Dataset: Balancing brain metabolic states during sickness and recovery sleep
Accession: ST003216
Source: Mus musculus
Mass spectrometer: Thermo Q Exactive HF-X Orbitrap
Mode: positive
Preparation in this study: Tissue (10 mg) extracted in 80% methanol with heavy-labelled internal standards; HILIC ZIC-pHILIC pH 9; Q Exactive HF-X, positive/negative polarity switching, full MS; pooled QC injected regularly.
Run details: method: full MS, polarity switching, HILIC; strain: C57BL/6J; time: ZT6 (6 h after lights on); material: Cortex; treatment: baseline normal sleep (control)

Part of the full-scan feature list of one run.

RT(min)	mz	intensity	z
11.27	259.9661	4.4e5	-
11.27	105.1036	4.2e5	-
11.27	488.3939	3.7e5	-
11.27	709.9335	3.5e5	-
11.29	104.1149	1.1e6	-
11.29	213.0945	4.0e5	-
11.29	659.7458	3.4e5	-
11.31	104.0986	1.6e6	-
11.31	104.1133	4.7e5	-
11.31	212.1023	4.0e5	-
11.33	444.0311	7.8e5	-
11.35	714.6409	5.8e5	-
11.35	354.9140	3.3e5	-
11.36	178.9752	3.5e6	-
11.36	95.9965	5.6e5	-
11.36	621.4428	3.4e5	-
11.38	352.9512	4.2e5	-
11.40	212.0890	5.3e5	-
11.40	90.0549	3.0e5	-
11.40	215.0941	2.7e5	-
11.42	98.9841	2.8e6	-
11.42	265.1114	4.3e5	-
11.42	714.5577	3.2e5	-
11.42	76.0756	2.7e5	-
11.44	210.0607	4.9e6	1
11.44	176.9910	2.0e6	-
11.44	129.0181	4.3e5	-
11.44	212.0712	3.6e5	-
11.44	147.0287	2.6e5	-
11.46	124.0869	2.4e6	1
11.46	176.9670	1.9e6	-
11.46	194.0199	8.7e5	-
11.46	193.9934	8.3e5	-
11.46	139.0025	3.0e5	-
11.48	235.9662	6.0e5	-
11.48	212.1009	4.8e5	-
11.48	714.8925	3.5e5	-
11.49	176.9782	7.6e5	-
11.49	195.9769	6.7e5	-
11.51	406.1452	4.0e5	-
11.53	212.1200	4.2e5	-
11.55	322.9922	4.9e6	1
11.55	341.0029	1.9e6	-
11.55	516.9664	8.2e5	-
11.55	614.7717	4.4e5	1
11.57	193.9751	6.5e5	-
11.61	104.0705	5.6e6	-
11.61	135.1014	2.9e6	-
11.61	316.9135	6.0e5	-
11.62	104.1068	3.1e6	-
11.62	124.0868	2.4e6	-
11.62	333.9400	7.4e5	-
11.62	306.0748	2.8e5	-
11.64	176.9511	1.6e6	-
11.64	352.9222	6.7e5	-
11.64	492.8772	3.6e5	-
11.66	212.1025	3.3e5	-
11.66	414.8616	3.1e5	-
11.68	175.1440	7.0e5	-
11.68	193.9933	6.3e5	-
11.70	640.0443	2.8e5	-
11.72	130.0498	3.5e6	-
11.72	176.9533	1.3e6	-
11.74	176.9905	1.5e6	-
11.76	124.0868	2.2e6	-
11.76	98.9841	2.0e6	-
11.76	352.9476	6.0e5	-
11.77	134.1174	4.3e5	-
11.77	362.9386	3.7e5	-
11.77	152.0705	3.0e5	-
11.79	176.9522	1.7e6	-
11.79	258.9164	4.1e5	-
11.79	632.8133	2.9e5	-
11.81	98.9841	2.2e6	-
11.81	456.8494	4.3e5	-
11.85	176.9527	1.4e6	-
11.85	275.9429	7.3e5	-
11.85	434.8801	3.4e5	-
11.87	321.9122	9.9e5	-
11.87	176.9493	3.3e5	-
11.89	203.1501	1.5e6	-
11.89	176.9905	1.4e6	-
11.89	212.1199	3.9e5	-
11.90	352.9225	6.8e5	-
11.90	212.0892	4.6e5	-
11.90	352.9882	4.1e5	-
11.90	334.9239	4.0e5	-
11.92	212.0892	4.6e5	-
11.94	98.9841	2.0e6	-
11.94	176.9894	1.3e6	-
11.94	406.1450	3.7e5	-
11.96	176.9670	1.4e6	-
11.98	135.1015	2.9e6	-
12.00	176.9516	1.4e6	-
12.00	341.0030	7.8e5	-
12.00	193.9755	5.5e5	-
12.00	352.8812	3.9e5	-
12.00	516.9667	3.4e5	-
12.05	238.0238	4.1e5	-
12.07	132.1018	2.8e6	-
12.07	76.0756	2.9e5	-
12.09	128.1069	2.7e6	-
12.09	397.9200	4.9e5	-
12.11	194.0197	5.1e5	-
12.11	193.9927	4.9e5	-
12.11	119.0895	4.5e5	-
12.11	212.1200	4.0e5	-
12.11	352.9884	3.8e5	-
12.13	176.9902	1.3e6	-
12.13	194.0030	5.4e5	-
12.15	164.1280	4.8e5	-
12.17	124.0869	2.4e6	-
12.17	193.9927	5.5e5	-
12.18	130.0498	2.7e6	-
12.18	86.0600	1.3e6	-
12.20	135.1015	3.1e6	-
12.20	122.0811	2.8e6	-
12.22	176.9667	1.2e6	-
12.22	130.0862	8.1e5	-
12.26	104.0705	5.3e6	-
12.26	176.9518	1.3e6	-
12.26	193.9753	5.1e5	-
12.26	212.0696	4.3e5	-
12.26	352.8813	3.8e5	-
12.28	84.0807	3.1e5	-
12.32	130.0498	2.9e6	-
12.32	124.0968	2.4e6	-
12.32	98.9841	2.1e6	-
12.32	194.0005	1.3e6	-
12.33	194.0844	4.3e6	-
12.33	114.0662	2.7e6	-
12.35	122.0811	2.8e6	-
12.35	352.9475	5.6e5	-
12.37	104.0705	5.5e6	-
12.37	86.0600	2.0e6	-
12.37	103.0865	6.2e5	-
12.37	193.9934	4.4e5	-
12.37	212.0901	4.0e5	-
12.39	100.1120	4.6e5	-
12.45	124.0968	2.2e6	-
12.45	401.8785	5.3e5	-
12.45	194.0194	4.6e5	-
12.45	212.1196	4.3e5	-
12.46	176.9900	1.3e6	-
12.46	352.9878	4.1e5	-
12.46	536.8159	2.7e5	-
12.52	132.1018	2.5e6	-
12.52	98.9841	1.9e6	-
12.52	176.9670	1.2e6	-
12.52	352.9217	5.7e5	-
12.54	158.9606	5.1e6	-
12.54	130.0498	3.0e6	-
12.56	213.0946	3.6e5	-
12.58	276.1955	7.1e5	-
12.58	191.1389	4.0e5	-
12.60	176.9510	8.7e5	-
12.60	212.1009	5.0e5	-
12.63	176.9667	1.2e6	-
12.63	193.9934	4.7e5	-
12.71	322.0765	2.2e6	1
12.71	304.0659	2.8e5	-
12.73	135.1015	3.1e6	-
12.73	133.0971	4.5e5	-
12.76	116.0705	6.0e5	-
12.78	124.0869	1.9e6	-
12.78	98.9841	1.9e6	-
12.78	95.9965	2.9e5	-
12.80	130.0498	2.7e6	-
12.80	176.9783	4.2e5	-
12.82	104.0705	5.6e6	-
12.82	128.1069	2.5e6	-
12.82	193.9752	3.9e5	-
12.84	176.9516	9.9e5	-
12.84	176.9917	3.0e5	-
12.84	176.9843	3.0e5	-
12.88	161.1283	4.7e6	1
12.89	246.1809	5.6e6	1
12.89	114.0661	2.4e6	-
12.89	144.1018	1.2e6	1
12.89	123.5941	4.2e5	-
12.91	132.1018	2.6e6	-
12.91	72.0807	5.8e5	-
12.93	176.9670	1.1e6	-
12.93	728.8064	8.8e5	-
12.93	212.0898	5.1e5	-
12.95	137.0708	2.7e6	-
12.95	352.9243	5.7e5	-
12.99	114.0661	2.6e6	-
12.99	212.0692	3.9e5	-
13.01	212.0890	5.3e5	-
13.01	193.9927	4.9e5	-
13.01	212.0997	3.8e5	-
13.01	352.8795	3.5e5	-
13.03	176.9579	2.9e5	-
13.04	137.0709	3.8e6	1
13.06	104.0705	5.8e6	-
13.06	135.1014	3.3e6	-
13.06	124.0968	2.3e6	-
13.06	336.9145	5.1e5	-
13.06	352.9221	4.9e5	-
